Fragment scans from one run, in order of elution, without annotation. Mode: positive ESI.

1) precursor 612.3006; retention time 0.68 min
* 155.0817 [3]
* 171.0767 [16]
* 189.0871 [9]
* 268.1294 [10]
* 286.1401 [100]
* 287.1438 [7]
* 343.1613 [4]
* 381.1766 [3]
* 456.2095 [63]
* 457.2129 [8]

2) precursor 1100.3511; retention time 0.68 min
* 150.0498 [5]
* 173.8619 [6]
* 180.8342 [5]
* 276.9346 [6]
* 316.8509 [5]
* 444.8341 [7]
* 457.2383 [6]
* 465.4389 [6]
* 543.2616 [6]
* 612.1957 [8]
* 656.2216 [14]
* 657.2259 [7]
* 695.1644 [7]
* 780.1814 [8]
* 880.2409 [7]
* 932.8359 [6]
* 1000.3299 [11]
* 1002.2917 [6]
* 1021.2995 [10]
* 1038.3112 [44]
* 1039.3134 [16]
* 1056.3198 [15]
* 1064.3264 [19]
* 1065.3240 [9]
* 1082.3397 [100]
* 1083.3448 [35]
* 1100.3536 [47]

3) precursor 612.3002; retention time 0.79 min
* 171.0765 [16]
* 189.0871 [10]
* 268.1295 [12]
* 286.1399 [100]
* 287.1438 [6]
* 343.1617 [5]
* 381.1772 [3]
* 456.2093 [65]
* 457.2122 [8]

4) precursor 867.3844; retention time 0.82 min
* 155.0817 [4]
* 171.0768 [6]
* 268.1297 [4]
* 284.1244 [5]
* 381.1774 [3]
* 414.1993 [14]
* 438.1988 [13]
* 454.1940 [6]
* 511.2515 [100]
* 512.2540 [16]
* 568.2760 [4]
* 606.2904 [9]
* 624.2615 [5]
* 681.3210 [94]
* 682.3231 [15]
* 867.3846 [6]

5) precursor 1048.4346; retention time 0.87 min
* 105.8768 [2]
* 285.2603 [2]
* 337.1076 [2]
* 432.1540 [9]
* 460.1469 [5]
* 519.1878 [2]
* 527.8275 [2]
* 530.4431 [2]
* 634.7294 [3]
* 671.7824 [2]
* 954.3577 [2]
* 971.3851 [3]
* 1030.4214 [6]
* 1031.4103 [10]
* 1032.4094 [3]
* 1048.4340 [100]

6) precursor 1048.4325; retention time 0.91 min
* 150.0554 [2]
* 210.1726 [2]
* 289.0423 [2]
* 369.2416 [2]
* 432.1521 [8]
* 460.1473 [6]
* 567.0823 [2]
* 748.7870 [2]
* 778.1132 [2]
* 869.5676 [2]
* 901.3834 [3]
* 1030.4220 [10]
* 1031.4125 [11]
* 1048.4337 [100]

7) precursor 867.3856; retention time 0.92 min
* 171.0765 [7]
* 268.1296 [5]
* 284.1248 [4]
* 414.1994 [12]
* 438.1985 [12]
* 454.1940 [5]
* 511.2519 [100]
* 512.2548 [13]
* 568.2728 [8]
* 606.2886 [6]
* 624.2648 [4]
* 681.3215 [89]
* 682.3234 [19]
* 867.3826 [5]

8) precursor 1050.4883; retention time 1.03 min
* 305.1615 [5]
* 333.1560 [3]
* 786.3715 [4]
* 903.4326 [3]
* 921.4431 [100]
* 922.4465 [24]
* 1032.4760 [37]
* 1033.4803 [10]
* 1050.4928 [30]

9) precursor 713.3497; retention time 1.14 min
* 260.1244 [5]
* 284.1247 [4]
* 317.1458 [3]
* 430.1938 [12]
* 525.2309 [3]
* 543.2411 [100]
* 544.2444 [12]
* 600.2629 [13]
* 713.3515 [8]

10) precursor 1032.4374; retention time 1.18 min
* 107.8466 [2]
* 127.1219 [1]
* 201.8951 [1]
* 204.0307 [1]
* 242.7870 [1]
* 283.8866 [1]
* 291.1368 [1]
* 339.1966 [1]
* 408.1884 [2]
* 416.1572 [12]
* 444.1252 [1]
* 444.1532 [4]
* 841.7542 [2]
* 892.8539 [2]
* 950.9630 [2]
* 955.3962 [2]
* 959.5677 [1]
* 988.4129 [2]
* 1013.4537 [3]
* 1014.4299 [13]
* 1015.4161 [10]
* 1032.4396 [100]

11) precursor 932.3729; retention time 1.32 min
* 432.1517 [14]
* 460.1465 [7]
* 817.3114 [9]
* 833.3401 [7]
* 843.3251 [7]
* 860.3507 [10]
* 861.3392 [25]
* 862.3351 [5]
* 886.3673 [5]
* 887.3530 [6]
* 888.3483 [15]
* 904.3800 [100]
* 905.3825 [25]
* 914.3616 [10]
* 915.3584 [5]
* 932.3748 [42]

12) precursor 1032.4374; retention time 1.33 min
* 115.9162 [2]
* 130.9324 [2]
* 139.9054 [2]
* 251.2374 [2]
* 264.1589 [2]
* 273.7065 [1]
* 275.8010 [2]
* 298.0291 [2]
* 344.2764 [2]
* 398.1467 [3]
* 416.1570 [9]
* 444.1532 [6]
* 522.1021 [2]
* 534.6818 [2]
* 794.4979 [2]
* 933.4073 [3]
* 955.3832 [2]
* 972.4161 [3]
* 1014.4308 [15]
* 1015.4162 [13]
* 1032.4395 [100]

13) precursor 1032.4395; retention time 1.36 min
* 129.1401 [1]
* 135.9807 [1]
* 193.9839 [1]
* 282.0150 [1]
* 342.6684 [1]
* 385.7953 [1]
* 398.1476 [1]
* 399.1311 [3]
* 416.1568 [11]
* 416.9133 [1]
* 423.3109 [1]
* 444.1523 [6]
* 506.8928 [1]
* 530.8499 [1]
* 608.1845 [1]
* 667.0616 [1]
* 744.2948 [1]
* 786.9282 [1]
* 822.4344 [1]
* 955.3934 [2]
* 972.4227 [2]
* 1014.4258 [13]
* 1015.4178 [14]
* 1016.4113 [1]
* 1032.4391 [100]

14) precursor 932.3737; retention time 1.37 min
* 432.1521 [14]
* 460.1461 [8]
* 817.3079 [9]
* 833.3414 [7]
* 843.3314 [7]
* 860.3553 [15]
* 861.3404 [24]
* 862.3395 [3]
* 886.3698 [8]
* 887.3539 [7]
* 888.3488 [13]
* 904.3807 [100]
* 905.3816 [24]
* 914.3646 [10]
* 915.3571 [4]
* 932.3749 [40]

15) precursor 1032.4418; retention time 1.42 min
* 268.8827 [1]
* 345.1187 [1]
* 398.1477 [1]
* 399.1303 [2]
* 404.0799 [1]
* 407.4397 [1]
* 416.1570 [8]
* 417.1604 [1]
* 425.8833 [1]
* 444.1517 [4]
* 744.2968 [1]
* 899.3553 [1]
* 933.4067 [1]
* 937.3790 [1]
* 938.3665 [1]
* 955.3940 [2]
* 956.4287 [1]
* 970.3975 [1]
* 972.4145 [2]
* 988.4144 [2]
* 989.4117 [1]
* 997.4096 [1]
* 1014.4288 [14]
* 1015.4168 [13]
* 1016.4107 [2]
* 1032.4388 [100]

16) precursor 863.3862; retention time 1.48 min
* 305.1609 [19]
* 333.1556 [11]
* 416.1942 [6]
* 633.2991 [16]
* 650.3258 [12]
* 662.3268 [10]
* 688.3392 [7]
* 689.3221 [9]
* 690.3149 [50]
* 691.3166 [9]
* 706.3527 [100]
* 707.3558 [20]
* 716.3375 [46]
* 717.3342 [16]
* 734.3474 [76]
* 735.3524 [17]
* 744.3292 [5]
* 762.3414 [6]
* 799.3715 [4]
* 801.3456 [17]
* 817.3857 [37]
* 818.3835 [9]
* 819.3632 [17]
* 827.3696 [18]
* 835.3964 [10]
* 845.3791 [29]
* 846.3809 [10]
* 863.3834 [32]

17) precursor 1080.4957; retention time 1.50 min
* 305.1611 [5]
* 333.1559 [4]
* 935.4591 [100]
* 936.4620 [22]
* 951.4545 [9]
* 1062.4863 [46]
* 1063.4883 [12]
* 1080.4966 [47]

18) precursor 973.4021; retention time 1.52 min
* 343.1042 [19]
* 344.1064 [1]
* 371.0991 [8]
* 372.1031 [1]
* 388.1263 [1]
* 389.1094 [1]
* 543.1837 [2]
* 586.2261 [1]
* 614.2228 [1]
* 671.2427 [1]
* 772.2916 [1]
* 815.3321 [1]
* 843.3300 [2]
* 878.3414 [1]
* 896.3542 [4]
* 897.3607 [1]
* 913.3814 [2]
* 914.3848 [1]
* 929.3771 [2]
* 931.3935 [1]
* 937.3753 [1]
* 955.3921 [5]
* 956.3944 [1]
* 973.4019 [100]

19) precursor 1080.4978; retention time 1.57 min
* 305.1611 [5]
* 333.1561 [4]
* 935.4590 [100]
* 936.4617 [23]
* 1062.4861 [36]
* 1063.4883 [10]
* 1080.4965 [40]

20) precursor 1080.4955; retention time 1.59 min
* 305.1612 [6]
* 333.1562 [4]
* 935.4591 [100]
* 936.4619 [21]
* 1062.4861 [35]
* 1063.4886 [10]
* 1080.4966 [42]

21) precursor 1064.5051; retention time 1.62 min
* 305.1614 [5]
* 333.1561 [4]
* 935.4594 [100]
* 936.4622 [22]
* 1046.4927 [38]
* 1047.4937 [12]
* 1064.4973 [25]

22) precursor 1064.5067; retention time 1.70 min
* 305.1610 [5]
* 333.1565 [3]
* 935.4592 [100]
* 936.4628 [21]
* 1046.4928 [34]
* 1047.4966 [10]
* 1064.4974 [25]

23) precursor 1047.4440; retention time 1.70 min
* 399.1302 [1]
* 416.1563 [1]
* 417.1408 [11]
* 418.1448 [1]
* 444.1526 [1]
* 445.1356 [6]
* 446.1393 [1]
* 462.1623 [1]
* 617.2209 [1]
* 660.2635 [1]
* 688.2582 [1]
* 745.2815 [1]
* 846.3287 [1]
* 889.3695 [1]
* 917.3633 [1]
* 947.4256 [1]
* 970.3901 [3]
* 971.3985 [1]
* 987.4204 [1]
* 1003.4127 [2]
* 1004.4188 [1]
* 1028.4434 [1]
* 1029.4309 [7]
* 1030.4330 [3]
* 1047.4399 [100]

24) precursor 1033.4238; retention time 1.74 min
* 183.1658 [1]
* 190.8056 [1]
* 250.1694 [1]
* 314.1693 [1]
* 417.1405 [12]
* 418.1467 [2]
* 445.1360 [4]
* 462.6859 [1]
* 775.5309 [1]
* 846.3241 [2]
* 956.3726 [3]
* 973.1889 [1]
* 973.3968 [2]
* 989.3940 [2]
* 1015.4140 [7]
* 1016.4119 [2]
* 1033.4230 [100]

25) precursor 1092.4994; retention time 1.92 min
* 152.0569 [12]
* 204.0869 [4]
* 268.1299 [4]
* 285.1546 [4]
* 301.1512 [4]
* 396.1887 [5]
* 462.1986 [7]
* 471.2201 [31]
* 487.8328 [4]
* 490.1949 [7]
* 509.2353 [5]
* 594.3251 [5]
* 622.3201 [9]
* 637.2076 [3]
* 655.2509 [4]
* 667.8760 [3]
* 712.3247 [4]
* 742.4761 [4]
* 755.0709 [4]
* 809.3770 [7]
* 866.4011 [18]
* 1050.8756 [4]
* 1074.4817 [4]
* 1092.4963 [100]

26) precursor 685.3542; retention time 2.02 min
* 171.0766 [10]
* 228.0982 [7]
* 302.1714 [36]
* 341.1819 [4]
* 356.1931 [3]
* 359.1930 [19]
* 398.1677 [7]
* 416.1780 [3]
* 483.2570 [8]
* 511.2516 [9]
* 529.2621 [100]
* 530.2652 [15]

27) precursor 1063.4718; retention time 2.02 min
* 371.1721 [16]
* 399.1667 [5]
* 571.2510 [4]
* 699.3112 [3]
* 871.3968 [4]
* 935.4585 [4]
* 983.4546 [5]
* 1001.4689 [100]
* 1002.4752 [24]
* 1045.4650 [4]
* 1063.4694 [36]

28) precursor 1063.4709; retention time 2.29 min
* 371.1721 [10]
* 399.1669 [6]
* 571.2518 [3]
* 871.3963 [6]
* 983.4614 [5]
* 1001.4692 [100]
* 1002.4714 [26]
* 1045.4614 [4]
* 1063.4692 [33]

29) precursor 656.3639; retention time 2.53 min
* 143.0817 [5]
* 171.0766 [23]
* 199.1442 [4]
* 214.1190 [4]
* 227.1392 [6]
* 242.1139 [31]
* 284.1609 [11]
* 302.1714 [100]
* 303.1750 [9]
* 327.2031 [28]
* 328.2068 [3]
* 355.1981 [24]
* 373.2087 [5]
* 487.2521 [5]
* 525.2679 [3]
* 543.2778 [24]
* 544.2811 [4]
* 656.3623 [38]

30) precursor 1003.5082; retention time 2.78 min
* 228.1348 [28]
* 271.1413 [44]
* 299.2078 [37]
* 327.2033 [84]
* 342.2133 [44]
* 370.2110 [43]
* 394.1724 [35]
* 398.1675 [49]
* 412.1828 [25]
* 416.1772 [29]
* 426.2717 [26]
* 435.1884 [44]
* 470.2269 [33]
* 483.2554 [23]
* 493.2418 [23]
* 501.2675 [45]
* 511.2508 [79]
* 523.2876 [23]
* 529.2625 [100]
* 580.3083 [35]
* 583.3089 [25]
* 600.3356 [35]
* 610.3224 [46]
* 628.3305 [59]
* 764.3585 [26]
* 782.3687 [28]
* 799.3949 [22]
* 898.4622 [46]

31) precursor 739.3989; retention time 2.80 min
* 171.0766 [17]
* 268.1295 [8]
* 302.1714 [11]
* 381.1765 [4]
* 399.2243 [100]
* 400.2273 [11]
* 410.2399 [6]
* 438.1992 [3]
* 456.2455 [5]
* 551.2813 [5]
* 569.2935 [71]
* 570.2974 [10]

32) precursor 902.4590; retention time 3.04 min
* 227.1757 [19]
* 342.2029 [22]
* 343.1621 [22]
* 356.1203 [32]
* 374.1308 [24]
* 435.1263 [30]
* 452.1523 [19]
* 453.1364 [67]
* 470.1630 [53]
* 471.1471 [58]
* 488.1739 [35]
* 538.2253 [34]
* 548.2108 [24]
* 556.2365 [76]
* 566.2211 [100]
* 583.2453 [48]
* 584.2308 [60]
* 601.2581 [45]
* 651.3101 [29]
* 661.2949 [23]
* 669.3208 [66]
* 678.3202 [33]
* 679.3052 [65]
* 686.3478 [21]
* 696.3318 [94]
* 697.3165 [52]
* 714.3419 [58]
* 809.4163 [26]

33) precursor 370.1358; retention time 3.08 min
* 206.1904 [37]
* 288.1629 [100]
* 289.1661 [9]
* 370.1354 [19]

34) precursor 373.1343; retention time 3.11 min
* 116.0706 [5]
* 120.0809 [6]
* 129.1022 [4]
* 132.1020 [5]
* 156.1024 [4]
* 169.1337 [5]
* 185.1286 [3]
* 197.1285 [3]
* 206.1906 [87]
* 207.1940 [24]
* 208.1975 [9]
* 213.1236 [17]
* 214.1275 [4]
* 215.1391 [8]
* 241.1188 [5]
* 288.1631 [100]
* 289.1664 [37]
* 290.1569 [74]
* 290.1718 [13]
* 291.1611 [23]
* 326.2081 [5]
* 332.1269 [23]
* 373.1346 [10]

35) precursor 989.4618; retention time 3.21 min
* 183.1495 [52]
* 211.1443 [52]
* 224.1035 [28]
* 242.1138 [99]
* 268.1661 [24]
* 327.2032 [85]
* 337.1876 [70]
* 344.1461 [29]
* 355.1980 [83]
* 362.1020 [49]
* 365.2192 [52]
* 393.2137 [58]
* 410.2406 [58]
* 423.2596 [26]
* 447.1918 [26]
* 457.2118 [100]
* 468.2285 [70]
* 486.2387 [64]
* 514.2336 [44]
* 567.2407 [27]
* 572.2390 [77]
* 583.2546 [41]
* 601.2662 [56]
* 698.2809 [71]
* 716.2930 [56]
* 801.3821 [23]
* 811.3660 [28]
* 829.3761 [31]

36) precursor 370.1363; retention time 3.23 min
* 116.0708 [3]
* 140.0708 [6]
* 206.1906 [33]
* 288.1631 [100]
* 289.1665 [9]
* 370.1358 [20]

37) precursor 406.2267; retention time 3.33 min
* 120.0810 [9]
* 156.1022 [5]
* 166.0865 [6]
* 185.1287 [5]
* 208.2063 [21]
* 213.1237 [22]
* 241.1185 [5]
* 249.1238 [7]
* 290.1788 [100]
* 291.1823 [7]
* 293.1136 [3]
* 324.2538 [24]
* 360.1923 [7]
* 406.2264 [77]

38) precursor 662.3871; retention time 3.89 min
* 229.1550 [9]
* 234.1240 [42]
* 249.1713 [33]
* 277.1663 [100]
* 278.1699 [8]
* 290.1787 [5]
* 342.2393 [6]
* 362.2557 [6]
* 390.2505 [35]
* 391.2537 [5]

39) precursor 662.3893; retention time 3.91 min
* 208.2062 [7]
* 229.1549 [9]
* 234.1240 [43]
* 249.1712 [29]
* 277.1662 [100]
* 278.1697 [9]
* 290.1789 [9]
* 342.2395 [6]
* 362.2557 [5]
* 390.2504 [35]
* 391.2533 [4]

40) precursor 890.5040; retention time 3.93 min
* 120.0808 [5]
* 195.8648 [3]
* 208.2061 [24]
* 223.1085 [3]
* 230.1881 [35]
* 290.1786 [12]
* 312.1608 [100]
* 313.1640 [6]
* 366.1779 [3]
* 735.5201 [3]

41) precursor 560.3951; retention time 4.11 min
* 224.2012 [40]
* 225.2047 [12]
* 272.2222 [3]
* 560.3952 [100]

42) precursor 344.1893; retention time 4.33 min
* 123.0806 [1]
* 223.1696 [1]
* 246.2221 [1]
* 262.2169 [8]
* 263.1621 [11]
* 327.1245 [2]
* 344.1895 [100]

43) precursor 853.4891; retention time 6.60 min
* 411.2224 [1]
* 421.2310 [1]
* 437.2372 [1]
* 455.2480 [11]
* 456.2510 [1]
* 494.2848 [1]
* 522.2785 [1]
* 553.2474 [1]
* 570.2745 [1]
* 607.3702 [1]
* 635.3629 [1]
* 720.4525 [7]
* 721.4562 [2]
* 725.3703 [1]
* 748.4470 [6]
* 749.4503 [1]
* 766.4572 [4]
* 767.4604 [1]
* 791.4933 [1]
* 809.4605 [1]
* 835.4792 [9]
* 836.4837 [2]
* 853.4899 [100]

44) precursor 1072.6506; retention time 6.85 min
* 147.0765 [11]
* 189.0872 [8]
* 256.2271 [14]
* 260.1608 [4]
* 284.2223 [47]
* 296.1972 [4]
* 312.1558 [8]
* 330.1659 [5]
* 397.2450 [3]
* 399.2493 [24]
* 454.2915 [4]
* 456.2708 [13]
* 460.2770 [5]
* 472.3022 [12]
* 482.2865 [88]
* 483.2898 [10]
* 500.2970 [47]
* 501.3001 [5]
* 512.2719 [4]
* 567.3754 [5]
* 569.3552 [5]
* 585.3865 [6]
* 595.3706 [100]
* 596.3737 [15]
* 613.3812 [28]
* 614.3845 [4]
* 726.4651 [6]
* 795.4878 [4]

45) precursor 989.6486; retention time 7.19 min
* 123.0805 [7]
* 189.0871 [11]
* 256.2271 [12]
* 284.2221 [57]
* 320.3071 [6]
* 369.8958 [8]
* 399.2486 [26]
* 400.2500 [7]
* 456.2701 [17]
* 472.3030 [10]
* 482.2868 [87]
* 483.2880 [8]
* 500.2977 [34]
* 567.3712 [6]
* 591.1262 [7]
* 595.3712 [100]
* 596.3721 [18]
* 613.3793 [23]
* 726.4614 [9]
* 744.9651 [6]
* 775.6437 [7]
* 836.3793 [7]
* 881.8212 [7]
* 897.5086 [7]
* 926.5135 [19]
* 927.5179 [19]
* 944.5190 [11]
* 945.5306 [14]

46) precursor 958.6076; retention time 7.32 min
* 187.1443 [4]
* 189.0871 [8]
* 201.1232 [5]
* 215.1394 [8]
* 217.0823 [8]
* 219.1339 [6]
* 270.2430 [28]
* 284.2220 [10]
* 298.2379 [79]
* 299.2415 [6]
* 302.1719 [5]
* 312.1554 [14]
* 314.2072 [4]
* 314.7896 [4]
* 330.1663 [7]
* 413.2650 [41]
* 468.3072 [5]
* 470.2858 [15]
* 486.3190 [12]
* 496.3023 [100]
* 497.3042 [10]
* 514.3126 [36]
* 515.3170 [6]
* 581.3916 [5]
* 599.4004 [6]
* 609.3862 [74]
* 610.3895 [15]
* 627.3961 [14]

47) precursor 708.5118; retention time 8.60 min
* 439.2039 [5]
* 495.2662 [65]
* 496.2700 [11]
* 551.3288 [100]
* 552.3325 [20]
* 607.3918 [66]
* 608.3950 [15]
* 663.4538 [17]
* 664.4578 [5]

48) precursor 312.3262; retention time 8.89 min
* 107.0805 [4]
* 119.0707 [4]
* 123.0418 [13]
* 137.0574 [6]
* 181.0839 [29]
* 183.0628 [9]
* 195.0994 [10]
* 197.0783 [5]
* 219.1356 [5]
* 255.1208 [9]
* 267.7079 [4]
* 292.2790 [4]
* 312.3264 [100]

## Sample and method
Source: Pseudomonas sp. GV091
Instrument: Q Exactive
Study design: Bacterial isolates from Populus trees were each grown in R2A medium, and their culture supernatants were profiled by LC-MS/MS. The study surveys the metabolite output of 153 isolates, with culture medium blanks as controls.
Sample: extract: methanol-water (1:1); medium: R2A; strain: Pseudomonas sp. GV091; material: culture supernatant; method: C18 reverse phase, positive mode, Q Exactive
Project: Populus trees 153 microbial isolates
MassIVE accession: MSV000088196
